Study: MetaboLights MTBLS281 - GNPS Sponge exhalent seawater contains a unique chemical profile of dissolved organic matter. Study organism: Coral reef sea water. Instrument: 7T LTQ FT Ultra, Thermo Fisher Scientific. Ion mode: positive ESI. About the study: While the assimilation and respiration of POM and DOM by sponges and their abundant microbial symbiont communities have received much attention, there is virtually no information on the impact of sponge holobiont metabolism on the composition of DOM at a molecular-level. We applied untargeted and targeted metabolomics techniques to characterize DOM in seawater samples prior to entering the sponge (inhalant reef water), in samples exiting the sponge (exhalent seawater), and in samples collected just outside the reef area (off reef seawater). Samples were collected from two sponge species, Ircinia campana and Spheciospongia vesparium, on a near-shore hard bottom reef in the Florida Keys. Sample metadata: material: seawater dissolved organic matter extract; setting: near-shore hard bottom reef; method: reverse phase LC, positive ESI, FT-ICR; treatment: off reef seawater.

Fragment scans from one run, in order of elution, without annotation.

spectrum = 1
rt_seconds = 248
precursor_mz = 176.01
mz, Height %
104.9721, 2
115.0750, 2
116.0562, 2
120.0836, 5
129.9364, 35
130.9467, 5
132.1601, 3
133.0962, 4
134.0318, 7
135.0414, 2
139.9553, 4
143.9891, 13
148.0259, 25
153.0740, 2
157.9640, 100
159.0888, 10
166.0917, 2
172.0496, 2

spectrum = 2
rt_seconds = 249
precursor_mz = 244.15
mz, Height %
83.9679, 5
124.9839, 3
142.9259, 5
170.0128, 3
182.0905, 11
183.0273, 7
184.0815, 13
185.1663, 3
186.1204, 3
198.1198, 19
199.0210, 3
199.9501, 5
202.0620, 4
208.1440, 10
212.0051, 3
216.0170, 7
226.0401, 100
227.0549, 20

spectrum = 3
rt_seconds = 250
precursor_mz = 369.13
mz, Height %
280.1741, 3
306.2231, 2
307.0998, 6
308.2841, 4
309.1234, 4
310.0605, 5
315.1830, 3
322.1379, 3
323.1002, 9
324.0623, 6
325.1643, 7
332.0107, 3
333.0831, 13
334.1624, 4
341.0883, 3
350.1760, 19
351.0868, 100
352.0923, 21

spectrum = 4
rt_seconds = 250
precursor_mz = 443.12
mz, Height %
353.1102, 4
354.3282, 3
379.1385, 4
381.1371, 7
382.0395, 5
389.0515, 5
397.1722, 8
398.1712, 9
399.1151, 12
400.2212, 3
406.1094, 6
407.0695, 21
408.1791, 6
410.4478, 3
424.1985, 34
425.0325, 100
426.1125, 30
427.0977, 5

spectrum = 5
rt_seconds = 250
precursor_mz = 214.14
mz, Height %
110.9668, 3
125.9282, 2
136.0841, 15
142.1143, 3
154.1108, 23
157.9657, 11
168.0681, 51
169.1267, 5
170.2094, 2
171.0156, 2
171.8739, 3
178.0344, 11
181.9809, 3
184.0412, 2
186.1178, 5
193.9600, 3
196.0220, 100
197.1124, 8

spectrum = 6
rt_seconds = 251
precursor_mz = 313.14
mz, Height %
207.9429, 2
225.0414, 2
235.1469, 2
239.1528, 3
249.1714, 2
251.1194, 5
252.2392, 3
253.1019, 8
267.0089, 16
268.1086, 4
269.1407, 9
277.0117, 13
278.1512, 3
281.0139, 2
285.0936, 7
295.1216, 100
296.0415, 16
303.6860, 2

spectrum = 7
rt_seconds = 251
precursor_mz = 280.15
mz, Height %
138.0017, 6
164.9673, 6
180.0927, 4
205.9947, 4
208.0553, 4
216.1392, 4
218.1620, 9
220.0789, 18
221.1392, 4
234.0654, 26
235.0813, 7
236.0586, 23
238.0802, 7
244.0264, 12
252.1297, 7
262.0735, 100
263.0231, 22
270.7929, 5

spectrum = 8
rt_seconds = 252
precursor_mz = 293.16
mz, Height %
96.0023, 3
176.0296, 4
190.1698, 2
229.0814, 3
230.2005, 2
231.1288, 4
233.1143, 4
234.0791, 4
247.1297, 9
248.0733, 6
249.1219, 13
250.0762, 2
257.1021, 7
265.2734, 3
274.1734, 61
275.1163, 100
276.1353, 11
293.1626, 14

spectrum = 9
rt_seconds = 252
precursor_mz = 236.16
mz, Height %
150.0284, 4
164.1896, 5
173.9697, 5
176.0067, 6
177.1452, 5
178.1523, 5
190.0474, 19
191.0265, 4
192.1468, 17
194.1807, 11
199.9225, 6
204.1250, 5
206.1621, 4
207.0921, 5
208.0562, 12
218.0767, 100
219.0262, 13
220.9900, 4

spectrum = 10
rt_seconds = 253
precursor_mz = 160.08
mz, Height %
58.9175, 3
71.9559, 1
96.0693, 2
97.9819, 5
100.0254, 66
113.9705, 17
116.1401, 5
117.9952, 19
119.0323, 2
124.1571, 3
125.0759, 5
126.9930, 4
128.1394, 6
132.1206, 20
142.0145, 100
143.0765, 15
145.0991, 10
150.9306, 11

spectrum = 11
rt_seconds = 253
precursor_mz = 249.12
mz, Height %
111.9677, 13
138.0435, 10
152.1568, 6
162.0930, 5
163.0193, 6
176.0674, 10
187.0566, 6
189.1058, 9
190.0918, 7
203.0154, 21
204.0750, 10
205.0643, 22
206.0565, 9
221.1192, 15
230.1904, 12
231.0893, 100
232.0219, 24
232.9334, 5

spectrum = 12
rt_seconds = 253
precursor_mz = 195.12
mz, Height %
88.8766, 84
106.9473, 12
121.0748, 3
133.0029, 100
135.1212, 5
136.1433, 3
138.1135, 10
139.0682, 7
149.0691, 15
150.9553, 19
153.0786, 7
154.0983, 2
164.1155, 3
167.0779, 12
176.0829, 3
177.0056, 100
178.1008, 19
186.0420, 5

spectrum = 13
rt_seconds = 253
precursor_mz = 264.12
mz, Height %
150.0020, 5
178.1214, 4
188.1336, 7
190.1218, 4
191.0338, 3
192.1435, 4
202.1550, 4
204.1165, 8
205.1618, 6
206.0960, 3
218.0660, 19
219.1034, 5
220.1240, 34
222.2014, 5
234.1770, 6
236.0381, 8
246.0714, 100
247.0459, 12

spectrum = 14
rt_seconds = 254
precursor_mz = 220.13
mz, Height %
83.9340, 2
146.1018, 2
146.9395, 4
160.0155, 7
161.1503, 4
163.1597, 2
164.1114, 2
174.0409, 15
174.9780, 2
176.0319, 7
177.1458, 3
178.1653, 7
192.0633, 5
202.0120, 49
203.0326, 6
205.0700, 2
211.2073, 4
220.1281, 100

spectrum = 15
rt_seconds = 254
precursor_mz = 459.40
mz, Height %
361.0836, 4
361.9095, 3
387.1538, 3
397.0946, 5
397.9674, 8
399.1608, 5
405.1081, 6
413.0188, 9
414.0523, 13
415.1340, 26
416.2447, 8
422.9907, 9
424.1384, 13
431.1157, 5
441.0816, 100
442.0692, 49
443.2314, 4
450.1746, 3

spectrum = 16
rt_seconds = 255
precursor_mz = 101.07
mz, Height %
57.0020, 3
57.9507, 8
71.0000, 3
73.0470, 10
73.9019, 36
83.0002, 100
83.9526, 27

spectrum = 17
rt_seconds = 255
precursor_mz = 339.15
mz, Height %
221.1364, 3
265.2343, 3
275.1740, 4
276.0906, 3
277.1431, 9
278.2517, 3
279.0806, 5
292.0519, 3
293.0853, 13
294.0992, 7
295.1403, 16
303.0280, 9
307.0944, 3
309.1857, 3
311.2092, 4
320.1768, 4
321.1481, 100
322.0233, 19

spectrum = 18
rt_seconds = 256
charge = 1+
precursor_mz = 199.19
mz, Height %
81.0811, 6
83.0418, 7
83.9548, 6
85.9271, 11
97.0487, 6
98.1152, 5
114.9482, 5
139.0887, 16
153.0191, 17
154.1082, 8
157.0672, 9
157.9323, 47
163.0510, 15
170.1930, 5
171.0233, 13
180.9834, 100
182.1276, 14
189.8931, 6

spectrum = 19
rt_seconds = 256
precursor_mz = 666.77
mz, Height %
354.3448, 7
497.3878, 7
543.2209, 8
576.1949, 7
586.2354, 7
586.9906, 15
593.3358, 7
604.1660, 10
612.7087, 16
619.9784, 7
622.0826, 25
623.1464, 51
630.0629, 11
631.0443, 10
631.9584, 7
648.1553, 100
649.1050, 77
650.0306, 21

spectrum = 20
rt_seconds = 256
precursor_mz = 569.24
mz, Height %
482.1959, 5
487.0447, 6
492.2985, 5
505.3463, 8
506.4200, 10
507.1772, 8
515.0522, 8
523.1888, 8
524.1970, 8
525.2223, 10
526.2902, 6
533.0369, 26
534.1143, 9
550.1562, 15
551.0446, 100
552.0784, 48
553.1832, 6
560.1192, 11

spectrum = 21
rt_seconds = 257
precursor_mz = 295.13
mz, Height %
150.1549, 3
206.0169, 3
208.0393, 5
215.9516, 3
233.1710, 6
234.0764, 7
236.1326, 5
248.0771, 4
249.0179, 15
250.1143, 9
251.0643, 12
258.0176, 3
259.0440, 8
264.2047, 4
267.2020, 5
276.1631, 36
277.0775, 100
278.0965, 14

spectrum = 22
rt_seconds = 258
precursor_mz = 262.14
mz, Height %
176.0323, 6
187.9371, 7
190.0703, 8
200.1268, 8
202.0808, 10
203.0784, 7
204.0880, 7
216.0554, 35
217.1108, 15
218.1116, 28
219.0461, 9
220.0228, 14
226.1389, 8
234.0171, 12
243.0668, 4
244.0967, 100
245.0755, 32
247.1204, 10

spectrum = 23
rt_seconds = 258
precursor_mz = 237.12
mz, Height %
163.9952, 4
165.0740, 4
175.0158, 7
177.0445, 9
178.0947, 4
179.0725, 4
190.9742, 13
192.0219, 8
193.0468, 11
194.1312, 3
195.0704, 6
201.1261, 4
202.1119, 3
204.9808, 4
209.2241, 8
219.1092, 100
219.9811, 12
228.2466, 5

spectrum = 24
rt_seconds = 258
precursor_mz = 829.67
mz, Height %
395.1690, 15
410.1669, 15
435.4102, 32
459.0179, 15
525.0660, 14
675.3369, 32
704.2634, 15
734.2692, 16
749.0792, 26
766.1459, 16
767.3052, 17
771.6484, 16
793.0366, 15
794.0552, 27
810.9310, 84
811.5204, 33
812.1204, 100
813.0183, 15

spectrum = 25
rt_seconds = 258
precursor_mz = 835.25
mz, Height %
312.9785, 20
469.2253, 16
553.5441, 21
557.2339, 11
560.1675, 11
577.3903, 15
584.3823, 13
603.3040, 12
658.4474, 22
663.7915, 23
667.2418, 19
684.9300, 11
709.3315, 18
773.0163, 49
791.2552, 11
816.0438, 38
817.0027, 100
818.1683, 33

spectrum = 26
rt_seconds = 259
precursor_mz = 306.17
mz, Height %
206.0351, 6
216.0452, 14
220.0906, 6
232.1400, 8
244.1451, 18
246.0887, 11
247.1378, 6
260.1385, 16
261.0350, 15
262.1698, 35
263.1336, 8
270.1306, 12
271.0811, 6
276.1912, 7
278.2322, 9
287.0143, 7
288.1579, 100
289.0565, 53

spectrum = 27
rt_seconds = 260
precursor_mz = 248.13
mz, Height %
176.1756, 1
186.2271, 2
188.0071, 2
189.0400, 2
190.0399, 2
202.1556, 5
203.1336, 2
204.1460, 6
205.1403, 3
206.0820, 3
212.1767, 3
218.0590, 2
219.1618, 2
220.2089, 4
230.0794, 100
231.0872, 5
238.9682, 2
239.7732, 2

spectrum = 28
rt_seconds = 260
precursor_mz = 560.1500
mz, Height %
345.1502, 5
430.1971, 6
480.1484, 6
492.0346, 13
495.8916, 5
499.1902, 8
506.1889, 5
506.9022, 6
514.1957, 12
515.3981, 9
516.2750, 12
523.1918, 6
524.0200, 17
525.0502, 13
529.4708, 6
541.2297, 53
542.1143, 100
543.1711, 27

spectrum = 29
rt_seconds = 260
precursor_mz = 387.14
mz, Height %
297.1505, 3
298.9225, 2
307.2412, 2
315.0233, 2
323.1243, 4
324.1461, 4
325.1336, 3
327.1090, 5
328.1506, 2
341.1760, 10
342.2264, 5
343.1305, 7
351.1046, 10
351.9063, 3
368.1767, 4
369.1172, 100
370.0587, 24
377.9002, 6

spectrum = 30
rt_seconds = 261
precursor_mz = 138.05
mz, Height %
68.8847, 8
81.9815, 9
92.9748, 1
94.9995, 3
95.9164, 100
96.9166, 5
109.9171, 31
110.9348, 2
119.9973, 7
120.9601, 4

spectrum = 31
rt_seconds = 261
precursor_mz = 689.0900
mz, Height %
348.2227, 7
443.2322, 8
468.4044, 8
485.2544, 6
498.9149, 11
552.1964, 7
615.6422, 8
620.7338, 9
626.0938, 7
627.3003, 19
643.2680, 8
644.2116, 36
645.2798, 20
653.0865, 18
661.2164, 6
670.0784, 75
671.1128, 100
671.9570, 7

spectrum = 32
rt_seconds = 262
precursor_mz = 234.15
mz, Height %
152.1234, 3
159.9861, 4
162.1102, 6
164.0323, 3
166.0947, 4
171.0098, 3
174.0152, 12
175.0328, 5
175.9736, 9
187.9646, 26
189.1609, 6
190.0654, 18
191.9988, 17
197.9822, 5
206.1170, 18
216.0657, 100
217.0118, 13
219.0202, 6

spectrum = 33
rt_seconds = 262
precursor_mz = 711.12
mz, Height %
460.2700, 5
466.3049, 5
480.9323, 8
595.6863, 5
630.6240, 6
631.2421, 11
640.9514, 6
651.4994, 5
657.1558, 6
666.3069, 7
667.2869, 21
675.2278, 9
689.2028, 9
692.2903, 31
693.1030, 100
694.1229, 56
701.7513, 10
702.3821, 6

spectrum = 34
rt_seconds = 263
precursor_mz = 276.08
mz, Height %
190.0201, 6
204.0236, 6
214.1299, 9
215.1300, 7
216.0171, 12
217.1250, 11
230.0519, 23
231.0080, 9
232.0806, 14
233.1413, 7
234.2040, 6
240.1926, 6
244.1390, 6
246.2456, 6
248.1277, 16
257.0935, 24
258.1212, 100
258.9636, 13

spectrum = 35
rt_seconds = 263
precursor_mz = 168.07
mz, Height %
95.9237, 2
98.0024, 3
107.9406, 3
109.0523, 2
109.9151, 2
111.9225, 4
122.0130, 2
123.0013, 1
124.0433, 2
125.0250, 2
125.9175, 100
126.9512, 2
136.0126, 2
138.0108, 3
139.9966, 9
149.9205, 45
150.8982, 3

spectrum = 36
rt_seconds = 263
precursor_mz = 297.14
mz, Height %
208.0027, 2
233.0428, 3
235.0602, 9
236.0139, 6
237.0905, 7
238.0721, 4
249.9102, 3
251.0812, 10
252.0989, 4
253.1164, 9
261.0861, 11
261.9828, 3
265.1909, 3
269.1702, 4
278.0856, 12
279.0482, 100
280.0775, 18
288.0262, 3

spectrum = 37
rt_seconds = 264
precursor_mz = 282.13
mz, Height %
149.1250, 7
177.9768, 9
191.0340, 7
194.1662, 7
196.0640, 6
218.1069, 8
220.1197, 12
222.1191, 30
223.0930, 6
224.0540, 20
236.1232, 75
237.0865, 9
238.2258, 11
240.0760, 9
246.0986, 11
263.1886, 25
264.1147, 100
265.1192, 12

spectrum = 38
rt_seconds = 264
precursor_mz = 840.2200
mz, Height %
334.0986, 15
439.0771, 19
444.2377, 14
456.0661, 17
499.5270, 14
501.8672, 17
603.4908, 15
639.6426, 26
645.7253, 17
678.5893, 18
709.2438, 14
751.4327, 15
757.9954, 28
788.9310, 17
796.0388, 60
809.9998, 26
821.4600, 20
822.2238, 100

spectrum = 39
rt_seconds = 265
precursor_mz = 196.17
mz, Height %
94.9360, 6
126.0854, 5
134.0443, 4
135.0368, 4
135.9893, 10
137.1197, 7
138.0691, 5
140.0439, 6
150.0648, 24
150.9669, 5
152.1582, 6
154.0429, 31
155.0232, 5
160.8927, 6
164.0829, 7
168.0555, 16
178.0620, 100
179.0018, 24

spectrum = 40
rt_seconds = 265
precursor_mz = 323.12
mz, Height %
234.2150, 3
259.0142, 3
260.0825, 2
261.0248, 5
262.2686, 3
263.0201, 5
264.0053, 5
277.0811, 16
278.0697, 7
279.2011, 16
287.0382, 6
288.1325, 2
291.1898, 3
293.2225, 3
295.0611, 5
304.1597, 7
305.0955, 100
306.0624, 16

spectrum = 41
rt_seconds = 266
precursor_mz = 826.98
mz, Height %
379.7614, 10
482.3562, 18
579.6946, 17
581.3902, 20
619.0411, 13
626.3287, 14
677.2988, 16
695.6242, 13
705.1454, 13
722.5425, 20
744.9103, 26
752.3040, 20
782.2069, 20
783.3610, 14
791.2950, 11
795.3876, 10
808.1976, 100
809.0861, 92

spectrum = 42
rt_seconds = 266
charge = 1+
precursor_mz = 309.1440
mz, Height %
196.0521, 4
222.0661, 3
244.9825, 3
246.0997, 3
247.1651, 5
248.2074, 6
249.0817, 5
250.1638, 3
262.1667, 4
263.1311, 13
264.0492, 8
265.1412, 12
265.9963, 3
273.1753, 9
281.1587, 4
290.1370, 20
291.0817, 100
292.1172, 20

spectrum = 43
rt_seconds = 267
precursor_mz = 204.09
mz, Height %
125.9748, 38
138.0474, 7
140.1084, 2
144.1197, 7
147.9887, 2
154.0014, 3
158.0780, 8
159.1563, 4
159.9877, 17
161.0181, 6
162.0138, 13
167.9792, 28
172.0665, 8
176.0970, 14
181.0765, 2
186.0284, 100
187.0890, 4
189.0990, 7

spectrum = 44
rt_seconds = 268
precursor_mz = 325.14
mz, Height %
234.9284, 2
250.0999, 2
251.1566, 2
253.2411, 2
261.1691, 2
263.0339, 7
263.8368, 2
265.1515, 6
268.0983, 22
269.1400, 23
279.0834, 10
280.0215, 4
281.1718, 9
289.0612, 12
293.1128, 4
297.0774, 4
307.0672, 100
308.1096, 15

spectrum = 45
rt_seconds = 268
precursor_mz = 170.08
mz, Height %
59.9846, 4
81.9717, 4
86.0593, 3
97.9588, 4
109.0314, 4
109.9198, 14
110.8750, 15
123.9902, 11
124.9973, 3
126.0930, 5
127.0493, 4
127.9627, 67
128.8931, 3
138.0075, 7
141.9890, 16
151.8941, 100
152.9837, 20
161.0901, 4

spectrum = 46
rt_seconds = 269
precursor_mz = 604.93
mz, Height %
319.1153, 4
409.9305, 4
460.0548, 6
525.4316, 5
532.4008, 4
541.0270, 6
543.3842, 6
550.9687, 6
558.1461, 8
559.2856, 5
560.1517, 13
560.9706, 9
568.1542, 10
569.0170, 17
569.6652, 4
586.1534, 51
587.0783, 100
588.0994, 8

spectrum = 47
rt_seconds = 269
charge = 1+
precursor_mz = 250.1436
mz, Height %
175.9954, 3
177.2198, 2
178.0538, 3
190.0595, 8
191.0559, 3
192.0510, 2
193.9662, 2
204.0974, 11
204.9983, 4
206.0004, 5
207.0240, 2
208.0175, 4
214.1563, 3
222.1487, 6
231.0822, 8
232.0996, 100
233.0608, 13
240.9032, 2

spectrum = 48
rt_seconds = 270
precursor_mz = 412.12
mz, Height %
322.1978, 3
334.1306, 2
340.1855, 3
350.1353, 7
351.1504, 2
352.1877, 3
358.0692, 4
359.1531, 2
366.1419, 14
367.0493, 6
368.1382, 14
376.1319, 12
377.1169, 7
384.1352, 2
393.1992, 8
394.0978, 100
395.1066, 16
402.7703, 3

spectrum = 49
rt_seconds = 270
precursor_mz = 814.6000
mz, Height %
301.8170, 13
353.0138, 11
368.1511, 10
375.9854, 11
456.0258, 12
609.0004, 10
653.9982, 11
705.3903, 20
734.2207, 34
754.1501, 18
770.4579, 27
780.1667, 10
785.7570, 10
795.9578, 100
796.4782, 21
797.1288, 16
798.1698, 14
805.1461, 26

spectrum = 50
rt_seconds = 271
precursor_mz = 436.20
mz, Height %
222.0590, 80
223.0943, 7
364.1254, 18
365.1716, 5
374.2040, 11
376.1477, 4
377.0345, 4
390.0859, 11
391.1861, 10
392.2531, 7
393.1078, 4
400.1513, 7
400.9096, 14
408.0903, 32
409.3223, 5
417.1797, 6
418.0814, 100
419.0975, 29

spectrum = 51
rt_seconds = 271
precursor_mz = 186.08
mz, Height %
88.0886, 2
107.9839, 2
111.9974, 3
114.0187, 2
124.1373, 2
126.0230, 21
126.9075, 5
129.9832, 3
138.1376, 4
139.9880, 12
141.9775, 10
143.9556, 16
154.0627, 2
155.8792, 2
158.1083, 4
167.1460, 3
167.9702, 100
168.9843, 8

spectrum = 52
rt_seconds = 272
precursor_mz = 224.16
mz, Height %
121.0225, 4
124.9380, 4
136.1534, 4
150.0173, 8
154.1145, 4
163.9615, 12
165.0458, 10
178.0369, 14
179.1411, 5
180.0463, 10
180.9340, 5
182.0803, 5
188.0058, 8
196.1191, 11
205.0255, 7
206.0465, 100
207.0270, 11
208.9293, 26

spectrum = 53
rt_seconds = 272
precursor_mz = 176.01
mz, Height %
116.1074, 5
122.0608, 4
130.0388, 49
130.8661, 4
132.0897, 11
133.1775, 8
134.0851, 13
140.0834, 9
143.9440, 12
146.1333, 4
147.1891, 4
147.9440, 41
148.9331, 6
157.1353, 14
157.9577, 100
159.1333, 15
160.0664, 4
161.0988, 6

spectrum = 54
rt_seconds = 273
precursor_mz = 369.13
mz, Height %
268.1324, 3
280.2409, 3
297.1378, 3
305.0099, 4
307.1436, 6
308.1575, 3
309.2301, 3
310.2671, 3
322.2018, 4
323.0768, 10
324.1579, 6
325.1719, 12
333.0685, 17
334.1761, 3
337.1459, 3
350.1669, 23
351.1169, 100
352.1219, 23

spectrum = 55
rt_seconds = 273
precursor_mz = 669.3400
mz, Height %
344.9094, 6
425.3609, 7
449.0859, 5
540.2534, 7
550.4021, 6
581.4165, 7
582.2745, 6
590.1097, 7
607.0889, 20
622.9032, 8
623.9891, 9
625.3420, 7
633.2479, 27
634.2966, 6
639.2956, 10
642.6464, 7
651.1131, 100
652.1823, 35

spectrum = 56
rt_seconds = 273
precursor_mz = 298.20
mz, Height %
124.0568, 3
168.1228, 3
186.0671, 28
225.9895, 3
234.1426, 4
236.2176, 4
238.0529, 6
240.0229, 11
251.0251, 2
252.1619, 14
253.1902, 3
254.0546, 4
256.0876, 2
262.1041, 7
270.0938, 4
279.1861, 3
280.0630, 100
281.0373, 15

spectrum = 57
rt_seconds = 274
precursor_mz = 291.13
mz, Height %
179.0367, 5
228.0960, 3
229.2212, 6
230.1080, 4
231.1283, 6
232.1181, 5
244.2423, 5
245.0968, 26
246.1401, 10
247.0683, 13
248.1577, 5
255.1080, 15
256.0441, 9
263.0555, 7
272.1046, 17
273.1366, 100
274.1284, 20
282.3277, 4

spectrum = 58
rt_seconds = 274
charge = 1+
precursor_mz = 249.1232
mz, Height %
178.1937, 3
185.0932, 2
187.0806, 4
188.1768, 2
189.2111, 3
193.1454, 2
202.2453, 3
203.0789, 10
204.2186, 4
205.0895, 9
206.1729, 3
206.9377, 7
219.8322, 2
221.1329, 5
230.1809, 15
231.0487, 100
232.1171, 15
249.1206, 70

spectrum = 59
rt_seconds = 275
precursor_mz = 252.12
mz, Height %
166.2008, 2
172.1668, 3
178.0742, 2
190.1513, 2
191.1228, 2
192.0975, 4
193.1407, 3
194.1188, 2
206.0953, 7
207.0466, 4
208.1262, 5
210.1131, 2
215.2256, 2
216.1936, 3
224.1015, 3
233.1536, 13
234.0828, 100
235.0285, 7

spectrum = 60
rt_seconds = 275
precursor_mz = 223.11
mz, Height %
150.0198, 5
163.0977, 11
164.0244, 4
164.9993, 5
165.9787, 52
167.0383, 3
176.0374, 8
176.9877, 81
178.0366, 7
179.0818, 8
180.0788, 4
180.9896, 7
194.1015, 3
195.0427, 10
204.0873, 16
204.9933, 100
205.9876, 10
209.1251, 10
